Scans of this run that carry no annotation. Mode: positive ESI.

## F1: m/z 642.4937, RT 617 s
181.0458[138]
188.0754[140]
193.0503[259]
202.0724[159]
211.0625[586]
213.0780[351]
217.0511[109]
229.0717[999]
257.2648[109]
259.2431[103]
261.1845[109]
268.1866[210]
296.1823[140]
314.1958[218]
333.2274[109]
341.2056[107]
352.2404[129]
444.3364[117]

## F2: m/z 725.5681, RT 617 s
177.0939[165]
230.1122[146]
244.1289[171]
248.1261[269]
272.0623[138]
276.1197[184]
290.1408[627]
294.1326[999]
295.1358[360]
312.1439[208]
319.2217[156]
336.1383[215]
349.1834[165]
560.2596[139]
583.4791[169]
616.3896[144]
667.5334[192]
722.5270[151]

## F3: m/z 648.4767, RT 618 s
211.0655[679]
213.0801[630]
226.1952[446]
229.0701[426]
287.1451[474]
304.1536[711]
309.2275[405]
314.1495[462]
362.2451[357]
378.2245[618]
406.2075[353]
490.3457[361]
535.3246[999]
536.3193[654]
537.3472[562]
587.4272[446]
588.4387[594]
645.5181[369]

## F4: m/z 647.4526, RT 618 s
195.0688[473]
209.0839[179]
211.0981[187]
213.0775[989]
213.1360[207]
233.1514[217]
256.0528[199]
314.1381[197]
332.2604[207]
425.2204[237]
535.3306[391]
536.3165[411]
537.3411[933]
589.4561[355]
644.6092[211]
645.3828[199]
645.5034[191]
647.4522[999]

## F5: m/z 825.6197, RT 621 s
288.1605[184]
306.1715[156]
316.1553[163]
323.2014[227]
332.1486[130]
334.1656[999]
335.1680[200]
352.1761[651]
353.1798[154]
464.2988[85]
471.2904[85]
473.3066[256]
474.3137[93]
529.3700[220]
530.3769[103]
566.3394[150]
622.4072[158]
755.4921[91]

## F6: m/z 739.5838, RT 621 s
189.1019[101]
207.1391[132]
233.2303[94]
234.1476[142]
262.1409[151]
263.1490[95]
276.2032[99]
278.1353[116]
288.1216[145]
289.1377[104]
290.1385[176]
306.1369[369]
308.1512[999]
309.1514[410]
340.3095[95]
599.4960[107]
736.5102[103]
736.6164[109]

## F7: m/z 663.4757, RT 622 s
195.0667[110]
211.0490[108]
215.0460[114]
227.0394[88]
227.1824[86]
271.2334[140]
282.1855[96]
309.0841[85]
418.2126[120]
489.3283[87]
495.2657[380]
507.3260[86]
549.3411[108]
552.3250[93]
645.4597[145]
661.4717[999]
661.5787[99]
663.4756[158]

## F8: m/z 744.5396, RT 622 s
205.0862[25]
225.1209[25]
244.1317[29]
251.0886[52]
280.1550[21]
290.1400[35]
308.1476[62]
309.1538[81]
323.2226[23]
572.3874[44]
632.4130[57]
633.4155[22]
684.5202[147]
685.5219[73]
686.5239[36]
688.5097[33]
742.5219[163]
744.5397[999]

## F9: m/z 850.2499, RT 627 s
223.0651[107]
267.0004[64]
281.0508[113]
285.0088[100]
299.0602[309]
300.0598[67]
341.0181[88]
355.0695[999]
356.0721[292]
357.0712[130]
359.0280[270]
360.0249[55]
371.1020[174]
372.1029[61]
373.0826[57]
415.0330[61]
429.0867[226]
430.0848[128]

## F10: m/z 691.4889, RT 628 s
177.1257[231]
233.2011[236]
279.1374[236]
327.0694[389]
339.1590[212]
390.2914[243]
435.2888[712]
449.2942[257]
453.2269[999]
454.2128[478]
496.3455[236]
551.3336[217]
551.5110[669]
552.3270[269]
552.5009[613]
565.3371[655]
577.5143[382]
579.3563[363]

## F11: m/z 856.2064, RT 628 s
225.0543[166]
285.0153[225]
287.0062[223]
299.0613[551]
300.0619[239]
301.0602[294]
355.0697[851]
356.0713[887]
357.0678[999]
358.0677[600]
359.0274[382]
359.0661[199]
360.0272[302]
361.0259[393]
372.1032[164]
373.0984[225]
431.0882[197]
856.2061[808]

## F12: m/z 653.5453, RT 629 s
190.1217[53]
192.1370[237]
216.0988[90]
218.1089[49]
220.0927[190]
234.1113[60]
236.1288[159]
237.1298[48]
262.1074[552]
263.1140[136]
264.1235[999]
265.1261[85]
266.1263[55]
280.1162[154]
282.1367[171]
544.3630[202]
650.4677[58]
651.6500[47]

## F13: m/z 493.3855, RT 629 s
170.9957[44]
223.1288[76]
253.0608[35]
259.2408[48]
269.1378[459]
270.1392[128]
273.0109[43]
337.8095[36]
345.2356[76]
354.8165[43]
374.1946[33]
381.2617[999]
382.2607[230]
383.2598[37]
491.3279[33]
493.3810[742]

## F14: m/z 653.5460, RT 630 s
190.1208[108]
192.1372[234]
216.1029[124]
220.0965[224]
225.0772[82]
236.1279[178]
237.1380[69]
238.1481[72]
252.1186[52]
262.1069[787]
263.1088[49]
264.1237[999]
265.1225[94]
280.1146[226]
282.1346[422]
283.1357[61]
544.3632[134]
545.3569[68]

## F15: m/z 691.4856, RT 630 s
208.2152[194]
247.0728[206]
269.2318[164]
289.2222[164]
313.0840[200]
348.2147[177]
381.2943[172]
439.2081[265]
453.2174[559]
551.5031[347]
552.5007[288]
559.3265[217]
565.3450[879]
575.5149[326]
577.5153[254]
689.4669[345]
689.5266[236]
691.4835[999]

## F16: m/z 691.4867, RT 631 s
229.1595[210]
296.2990[198]
327.0787[342]
354.0962[202]
439.2190[232]
453.2117[324]
551.5029[999]
552.5099[396]
565.3378[981]
566.3531[494]
575.5079[250]
576.4999[202]
579.3540[340]
580.3716[260]
659.4677[230]
677.4761[342]
688.6819[254]
691.4796[889]

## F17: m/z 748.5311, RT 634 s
227.2045[145]
302.1643[147]
325.1074[144]
377.1943[164]
420.2696[142]
565.3267[152]
636.3950[161]
666.5271[181]
667.5392[254]
688.5110[707]
689.5092[216]
691.4893[999]
691.6528[216]
692.4921[178]
744.5293[162]
745.5485[165]
746.5374[246]
748.5245[824]

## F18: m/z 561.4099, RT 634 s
230.0931[130]
281.1797[191]
296.1221[158]
299.2637[121]
306.1181[144]
310.3054[117]
337.1594[565]
338.1592[140]
433.2655[113]
449.2839[707]
450.2871[508]
514.4921[134]
521.4356[111]
558.4119[150]
558.4855[218]
559.3718[103]
559.5117[113]
561.4127[999]

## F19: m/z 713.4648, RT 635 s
193.1637[48]
207.1068[45]
250.1832[55]
323.0898[45]
325.2135[57]
331.1330[95]
335.2931[59]
433.3175[59]
454.4008[48]
466.1859[58]
523.4673[264]
524.4779[69]
567.3466[78]
573.4888[55]
692.4780[135]
693.5283[52]
710.6584[59]
713.4658[999]

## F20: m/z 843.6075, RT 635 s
209.1312[91]
217.1025[81]
219.1672[80]
233.1777[76]
283.2561[153]
342.0941[95]
379.2252[77]
391.2872[104]
558.2792[120]
563.5028[118]
676.6127[77]
742.4673[109]
762.5975[89]
783.5849[447]
783.8701[105]
784.5641[109]
785.5755[77]
843.6078[999]

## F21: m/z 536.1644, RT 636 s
225.0392[67]
281.0537[250]
281.3004[80]
282.2780[293]
283.0378[83]
299.0623[999]
300.0617[235]
301.0560[106]
326.9692[169]
327.9562[68]
344.9779[268]
345.9767[176]
346.9831[63]
359.0239[195]
415.0398[197]
521.5088[59]
533.4948[67]
533.5262[63]

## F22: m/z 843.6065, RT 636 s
263.1204[89]
279.2765[87]
288.1586[96]
311.1114[70]
350.1093[78]
351.1699[101]
436.2862[92]
541.4014[81]
570.3787[77]
675.4848[77]
761.6066[148]
762.6072[138]
763.6050[86]
776.6923[71]
783.6031[104]
823.6661[73]
841.7241[123]
843.6047[999]

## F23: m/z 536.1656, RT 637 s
225.0712[88]
226.0441[86]
239.0951[128]
281.0537[780]
282.2777[398]
283.0486[203]
299.0616[999]
299.3053[94]
300.0638[430]
301.0615[284]
326.9615[208]
328.9671[88]
341.0178[249]
344.9748[372]
345.9817[127]
355.0664[155]
359.0287[374]
415.0396[238]

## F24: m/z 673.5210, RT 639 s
177.0866[480]
193.1202[455]
265.1790[684]
267.1803[101]
323.1503[102]
337.2361[999]
338.2339[95]
353.2760[110]
355.2427[159]
423.1601[78]
425.3161[85]
426.3173[120]
497.3954[174]
535.4932[82]
575.4833[81]
665.2000[95]
671.4889[87]
671.6191[92]

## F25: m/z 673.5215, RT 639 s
177.0877[999]
193.1193[237]
210.1545[132]
265.1741[679]
281.2081[93]
337.2330[718]
338.2394[176]
354.2704[114]
361.1096[75]
425.3340[174]
497.3781[259]
498.3910[134]
499.3876[118]
535.4695[75]
557.2696[75]
577.5414[72]
671.5250[107]
671.6070[145]

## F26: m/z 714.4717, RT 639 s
187.0728[64]
195.0029[121]
227.1071[65]
249.0600[58]
299.2534[68]
331.2100[80]
355.0736[89]
393.3154[57]
407.3603[72]
523.4734[155]
526.4863[60]
613.4997[69]
697.5071[88]
710.7222[76]
711.6438[61]
712.1656[62]
712.5994[63]
714.4689[999]

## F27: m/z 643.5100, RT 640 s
177.0886[827]
178.0945[100]
191.1037[69]
193.1183[548]
193.1839[75]
194.1225[147]
213.0740[66]
265.1786[154]
312.2429[70]
315.1971[75]
337.2346[999]
338.2394[328]
339.2334[76]
353.2640[172]
497.3769[570]
498.3867[72]
583.4915[66]
641.4118[93]

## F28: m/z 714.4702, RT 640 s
206.0912[101]
255.1649[80]
263.2462[119]
265.1938[114]
285.0207[102]
304.0483[120]
350.1909[157]
358.0470[88]
362.2771[89]
368.1992[79]
424.2862[80]
469.3268[101]
523.4794[145]
524.4850[169]
544.2640[140]
575.5162[86]
693.4907[83]
714.4641[999]

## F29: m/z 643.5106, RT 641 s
177.0881[999]
191.1023[135]
193.1195[612]
268.1947[77]
311.0263[72]
337.2336[842]
338.2355[287]
339.2430[175]
353.2619[90]
354.3087[98]
409.2900[73]
459.1996[80]
497.3817[385]
498.3804[174]
517.3402[96]
569.3330[102]
628.5193[71]
640.9014[84]

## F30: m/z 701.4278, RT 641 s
223.0544[33]
257.1945[33]
259.1112[33]
272.2473[34]
285.9781[31]
323.1280[38]
357.0422[31]
429.0791[43]
453.2140[33]
511.2550[81]
512.2719[59]
567.3278[52]
624.3959[49]
626.3774[43]
681.4550[80]
685.7111[37]
699.4528[41]
701.4324[999]

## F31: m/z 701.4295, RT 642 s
187.1437[36]
285.0049[64]
299.0592[59]
341.0691[45]
355.0867[67]
357.0560[44]
359.0252[41]
360.1562[51]
373.0844[45]
430.0941[43]
498.3250[47]
561.4990[40]
584.3132[36]
611.0079[38]
625.3980[93]
663.4044[52]
683.5539[41]
701.4283[999]

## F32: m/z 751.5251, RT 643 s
239.0792[87]
289.0698[97]
340.2498[96]
384.1385[120]
439.1951[87]
453.2080[102]
563.4940[137]
565.3445[344]
566.3343[194]
567.3566[110]
579.3605[172]
581.3697[90]
585.2895[116]
691.4884[999]
692.4869[348]
693.4815[145]
713.4711[113]
749.5205[138]

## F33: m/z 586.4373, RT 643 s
362.1890[43]
418.2479[173]
419.2531[40]
474.3120[999]
475.3171[286]
530.3773[286]
531.3842[57]
583.4758[31]

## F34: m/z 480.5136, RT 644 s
225.0371[53]
228.2293[68]
255.1593[55]
256.2563[42]
308.1851[35]
333.3426[83]
359.1046[32]
362.1169[30]
379.2662[78]
419.4303[47]
477.4260[132]
478.4632[89]
480.5125[999]

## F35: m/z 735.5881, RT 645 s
191.1799[168]
261.2554[195]
280.1396[217]
341.0601[154]
381.2703[172]
391.2569[999]
409.2679[469]
474.3051[180]
493.4047[178]
521.3947[624]
522.4048[242]
533.3176[176]
547.5168[172]
567.3214[168]
586.4263[168]
623.4662[301]
651.5208[154]
735.5981[418]

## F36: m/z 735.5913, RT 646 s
279.1316[65]
364.2713[65]
391.2560[999]
392.2619[149]
409.2662[150]
433.2922[71]
474.3264[72]
493.4062[121]
515.1807[81]
521.3954[321]
522.3964[166]
530.3798[72]
540.4114[71]
577.4573[75]
607.3851[76]
623.4658[175]
651.5251[78]
732.4150[180]

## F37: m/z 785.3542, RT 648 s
184.0768[435]
277.1506[124]
309.2811[999]
310.2780[592]
331.1965[113]
378.7109[111]
407.2010[97]
416.1849[110]
446.2875[94]
457.1851[138]
471.2321[75]
563.2368[263]
564.2360[221]
619.2922[138]
655.3903[99]
735.5755[95]
782.4888[75]
783.5460[72]

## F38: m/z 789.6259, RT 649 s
219.1722[277]
224.0658[112]
225.0518[120]
244.0983[91]
303.2206[77]
310.2865[101]
311.0627[127]
357.0681[122]
373.0748[166]
400.9807[87]
462.9455[119]
475.0021[129]
534.9847[122]
616.4977[76]
686.1351[90]
787.4882[177]
787.6022[78]
789.6230[999]

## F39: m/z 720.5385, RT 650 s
194.9969[138]
341.6725[203]
392.2838[155]
452.3091[233]
479.2309[145]
496.2928[307]
497.2910[160]
548.3984[238]
551.3217[136]
564.4490[321]
578.3406[144]
579.3561[362]
580.3647[193]
608.4133[541]
703.4914[134]
705.4942[285]
706.4904[182]
720.5378[999]

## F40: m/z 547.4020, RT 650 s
185.1530[58]
193.0117[999]
194.0183[136]
256.2467[127]
284.2966[251]
301.1385[64]
305.1367[907]
306.1361[326]
323.1496[223]
324.1557[170]
330.3372[89]
390.2946[70]
417.3651[64]
459.3285[58]
474.4693[260]
529.8847[53]
532.4982[53]
545.3752[77]

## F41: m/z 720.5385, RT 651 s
260.1356[76]
316.2810[82]
324.1519[78]
436.2653[156]
453.2332[135]
496.2845[258]
548.3933[169]
564.4312[116]
579.3413[99]
608.4119[523]
609.4144[310]
610.4170[134]
633.3959[89]
660.5096[114]
703.4760[84]
705.5038[335]
706.4954[77]
720.5425[999]

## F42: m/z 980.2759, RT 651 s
225.0428[419]
239.0919[430]
240.0934[166]
281.0507[243]
285.0221[140]
299.0635[884]
301.0634[185]
355.0714[599]
356.0734[212]
359.0265[999]
415.0369[567]
416.0384[334]
417.0300[159]
418.9842[131]
429.0876[796]
430.0916[586]
503.1150[194]
504.1209[150]

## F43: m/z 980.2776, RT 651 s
221.0847[154]
222.0892[189]
225.0433[270]
239.0989[713]
281.0475[228]
285.0068[182]
295.0988[166]
299.0619[873]
300.0598[268]
341.0185[242]
355.0679[999]
359.0293[846]
415.0442[453]
416.0396[167]
429.0900[740]
430.0851[197]
490.0657[179]
504.1126[182]

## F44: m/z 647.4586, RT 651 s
190.9968[79]
215.0395[116]
237.1090[132]
255.1542[91]
291.1162[64]
347.1727[196]
352.2839[109]
385.2267[74]
435.3605[105]
442.2930[98]
443.3021[87]
503.3138[110]
509.4714[92]
591.4020[314]
597.2961[71]
631.5035[125]
645.6158[75]
647.4542[999]

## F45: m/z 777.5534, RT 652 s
220.1872[149]
250.0877[139]
267.0826[284]
281.0454[158]
285.0128[255]
285.1044[155]
288.1082[139]
299.0555[162]
301.0700[171]
355.0794[335]
357.0685[118]
360.0319[155]
437.3424[187]
539.3907[121]
691.4809[127]
774.6363[181]
775.5181[585]
777.5495[999]

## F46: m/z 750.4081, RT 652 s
565.3436[46]
579.3594[40]
691.4883[63]
692.4992[31]
709.3798[999]
710.3841[437]
711.3801[503]
712.3829[130]

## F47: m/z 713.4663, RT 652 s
187.1516[37]
191.1641[49]
195.0027[44]
219.1951[45]
283.2635[71]
309.2724[38]
309.3141[34]
363.1725[39]
377.3306[51]
407.3683[35]
419.2422[61]
523.4686[59]
524.4716[40]
566.3589[33]
578.8515[42]
692.4789[55]
693.4819[49]
713.4707[999]

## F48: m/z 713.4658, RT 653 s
257.2476[50]
269.3362[78]
283.2642[97]
299.1398[46]
359.0220[44]
420.2546[44]
447.0921[52]
566.3475[109]
573.4844[52]
583.5421[50]
601.5178[58]
613.4849[49]
692.4850[55]
693.4939[84]
694.4777[53]
711.3022[49]
711.3716[70]
713.4636[999]

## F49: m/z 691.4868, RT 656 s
265.2101[54]
327.0857[136]
376.1743[56]
393.2179[61]
425.1817[63]
439.2267[98]
453.2157[289]
454.2351[57]
551.5087[137]
565.3396[317]
566.3367[167]
577.3625[70]
579.3589[148]
580.3442[79]
581.3692[73]
656.4778[51]
674.6763[69]
689.4996[999]

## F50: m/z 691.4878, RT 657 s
179.1025[76]
191.1412[92]
201.1643[88]
219.1648[76]
251.0476[88]
339.3428[66]
363.1700[72]
418.2692[88]
439.1968[138]
453.2203[187]
454.2247[67]
565.3369[216]
575.5325[67]
577.3670[205]
578.3769[156]
579.3455[94]
581.3770[67]
689.4949[999]

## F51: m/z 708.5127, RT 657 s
225.0536[113]
252.0497[106]
272.1653[101]
273.0168[103]
322.0545[119]
453.2184[463]
467.2269[139]
565.3434[296]
566.3388[156]
579.3668[494]
579.4116[133]
580.3596[255]
581.3747[155]
592.5452[97]
691.4851[999]
692.4864[226]
705.5022[245]
706.7138[109]

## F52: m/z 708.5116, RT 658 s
194.2044[140]
231.1257[109]
299.0680[177]
307.2178[107]
357.0703[191]
453.2208[447]
454.2222[289]
565.3360[381]
566.3466[429]
579.3625[421]
580.3589[409]
608.3980[123]
691.4828[999]
692.4826[616]
693.5013[153]
702.2520[126]
705.5134[238]
706.5051[191]

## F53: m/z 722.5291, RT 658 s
185.9912[90]
191.1799[71]
314.1147[83]
450.2878[85]
453.2159[142]
548.3965[119]
566.3651[79]
579.3594[999]
580.3644[157]
581.3552[74]
585.4965[105]
608.4162[155]
610.3790[98]
649.4398[74]
705.5009[981]
706.5112[311]
720.5392[345]
720.7486[154]

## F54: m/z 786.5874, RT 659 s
279.0816[39]
281.1057[73]
310.2705[66]
311.2983[50]
336.1442[51]
346.2194[54]
379.1843[44]
443.2091[40]
495.2892[67]
551.3203[51]
674.4589[76]
675.4620[53]
727.5034[41]
728.4977[52]
783.2018[55]
783.4762[56]
784.5661[129]
786.5838[999]

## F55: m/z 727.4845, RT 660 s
236.1022[44]
267.1714[46]
277.2189[37]
314.0731[47]
330.1068[39]
341.1991[40]
363.1727[84]
419.2234[40]
475.2817[38]
581.3674[49]
695.4769[37]
706.5031[51]
707.5120[56]
724.5239[173]
724.5803[40]
725.4120[40]
725.4893[172]
727.4863[999]

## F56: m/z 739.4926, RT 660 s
198.9728[95]
225.1268[60]
279.1317[63]
297.1527[60]
309.2741[320]
310.2811[98]
339.1605[60]
391.2564[110]
392.2535[67]
411.2729[63]
521.3890[115]
539.3972[80]
548.5046[58]
573.2183[63]
735.5750[82]
736.6095[57]
737.5839[66]
739.4856[999]

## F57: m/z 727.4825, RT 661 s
197.1354[129]
247.2417[150]
251.0498[118]
271.1735[106]
290.2017[101]
363.1739[178]
420.2609[105]
450.4574[157]
453.2105[104]
453.2393[125]
454.2168[102]
505.3054[145]
595.3841[110]
693.3255[109]
706.5106[166]
725.1664[110]
725.5090[218]
727.4734[999]

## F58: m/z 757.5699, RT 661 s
249.0767[36]
310.1512[37]
377.2487[37]
409.2904[43]
431.2552[39]
435.3449[37]
483.2359[39]
494.1742[42]
496.3560[45]
529.3527[40]
645.4407[74]
646.4547[51]
664.5195[41]
675.5253[42]
696.4673[49]
713.4066[51]
755.5319[69]
757.5715[999]

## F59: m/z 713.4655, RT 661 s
181.0674[86]
299.2570[145]
307.1099[121]
363.1782[128]
399.2053[82]
453.2101[91]
454.1864[106]
455.2294[76]
463.3509[89]
523.4605[99]
567.3448[82]
591.5314[76]
692.4794[86]
693.4899[109]
693.6408[87]
694.5548[115]
695.3663[80]
713.4697[999]

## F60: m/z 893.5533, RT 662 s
539.2404[999]
539.3517[32]
540.2422[442]
541.2402[87]
583.2318[57]
614.2568[52]
615.2579[633]
616.2605[162]
617.2598[66]
893.5532[589]

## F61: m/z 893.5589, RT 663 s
539.2427[999]
540.2436[341]
541.2439[49]
583.2331[79]
614.2526[74]
615.2572[597]
616.2602[237]
617.2669[78]
893.5577[544]

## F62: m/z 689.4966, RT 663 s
195.0664[59]
197.0840[46]
223.0624[89]
241.0710[291]
297.1317[62]
299.2651[24]
391.1796[27]
403.2695[32]
467.2600[55]
565.3467[61]
577.3693[298]
578.3839[75]
579.3834[103]
580.3915[34]
687.4252[25]
687.4730[31]
687.5676[32]
689.4980[999]

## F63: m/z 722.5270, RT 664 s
235.0976[59]
271.1099[199]
327.0815[102]
339.0869[55]
453.2195[336]
454.2200[111]
463.2979[62]
467.2552[62]
500.3154[56]
579.3588[850]
580.3473[68]
580.3863[72]
583.3986[64]
703.4747[107]
705.5018[999]
706.5063[545]
707.5116[161]
720.5450[72]

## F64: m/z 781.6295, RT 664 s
201.1636[160]
216.0773[170]
231.2007[143]
234.1936[212]
244.1322[343]
246.1510[274]
289.1167[160]
290.1329[287]
301.0497[143]
318.1312[164]
319.1422[179]
336.1476[999]
341.0422[174]
349.1196[152]
375.0815[210]
393.2127[266]
491.0377[150]
727.4767[189]

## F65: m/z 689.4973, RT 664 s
195.0672[49]
197.0825[25]
213.0740[15]
223.0590[37]
241.0692[120]
269.1471[15]
441.3157[15]
453.2280[18]
507.1112[15]
521.3117[20]
577.3710[187]
578.3625[37]
579.3835[97]
625.2576[18]
633.4190[18]
686.4439[25]
687.5981[16]
689.4976[999]

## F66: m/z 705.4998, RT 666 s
195.1009[108]
225.0413[188]
252.0515[94]
299.1858[94]
327.0791[296]
328.1028[86]
356.0680[270]
359.0359[112]
453.2203[492]
454.2190[117]
565.3401[190]
566.3417[128]
579.3587[561]
580.3710[304]
691.4849[197]
692.5074[93]
703.4923[83]
705.5002[999]

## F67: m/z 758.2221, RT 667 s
221.0838[134]
225.0433[182]
239.0932[392]
281.0517[401]
299.0604[999]
300.0625[192]
301.0590[128]
326.9845[147]
341.0145[187]
355.0693[683]
359.0289[445]
360.0274[245]
415.0411[575]
416.0365[292]
417.0376[144]
429.0844[312]
430.0968[161]
504.1107[173]

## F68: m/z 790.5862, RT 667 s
224.0919[82]
237.0787[193]
306.1559[105]
356.0730[91]
367.2092[84]
441.3165[110]
465.2455[79]
487.2939[70]
503.3314[97]
561.3477[97]
580.3671[70]
629.9727[108]
656.1988[76]
675.4355[122]
678.4586[137]
786.5721[261]
787.6016[312]
790.5858[999]

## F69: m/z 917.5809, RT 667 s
185.0671[176]
187.1150[274]
522.2517[186]
552.2678[257]
579.2813[403]
580.2488[173]
601.5201[250]
607.2548[345]
608.2613[437]
612.4958[227]
637.4650[210]
639.2866[867]
640.2861[318]
728.4868[284]
843.5518[325]
856.2002[183]
906.6874[244]
917.5773[999]

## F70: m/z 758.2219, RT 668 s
221.0872[113]
225.0435[250]
239.0956[348]
266.9997[125]
281.0538[285]
285.0078[126]
299.0605[999]
300.0623[200]
341.0188[163]
342.0166[113]
355.0672[236]
356.0647[138]
357.0675[146]
359.0268[710]
360.0254[192]
415.0352[561]
416.0377[124]
429.0864[250]

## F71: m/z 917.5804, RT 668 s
200.1506[178]
201.1614[136]
217.0414[94]
319.1673[150]
537.2560[132]
553.2783[102]
579.2620[279]
580.2701[102]
581.2645[97]
636.8480[111]
639.2816[999]
640.2686[162]
641.2782[117]
857.5392[101]
886.5551[104]
914.6486[143]
916.0727[95]
917.5795[651]

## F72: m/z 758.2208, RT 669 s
221.0852[118]
225.0440[228]
239.0950[335]
281.0516[259]
299.0615[999]
300.0608[170]
301.0579[133]
341.0161[338]
344.9757[99]
355.0673[239]
356.0768[111]
359.0278[666]
360.0260[207]
361.0237[151]
415.0352[410]
416.0339[168]
417.0337[168]
429.0900[219]

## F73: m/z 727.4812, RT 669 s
297.1651[16]
313.1844[19]
346.2487[21]
394.9869[18]
453.2134[20]
454.2128[33]
455.2161[31]
579.3699[19]
580.3715[20]
581.3734[29]
582.3994[22]
667.5613[16]
685.4379[17]
706.5152[56]
707.5109[27]
724.5079[15]
725.4545[26]
727.4816[999]

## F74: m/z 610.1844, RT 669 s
221.0839[165]
225.0451[121]
239.0942[453]
240.0988[116]
281.0490[157]
285.0100[508]
299.0631[485]
300.0604[140]
301.0581[100]
303.0229[125]
355.0679[999]
356.0707[330]
357.0722[116]
373.0861[142]
400.9863[213]
415.0403[124]
418.9994[269]
419.9940[129]

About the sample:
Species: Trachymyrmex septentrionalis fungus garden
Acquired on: maXis
Extract: dichloromethane/methanol
Method: C18 reversed phase, ESI, maXis Q-TOF
Material: fungus garden
Project: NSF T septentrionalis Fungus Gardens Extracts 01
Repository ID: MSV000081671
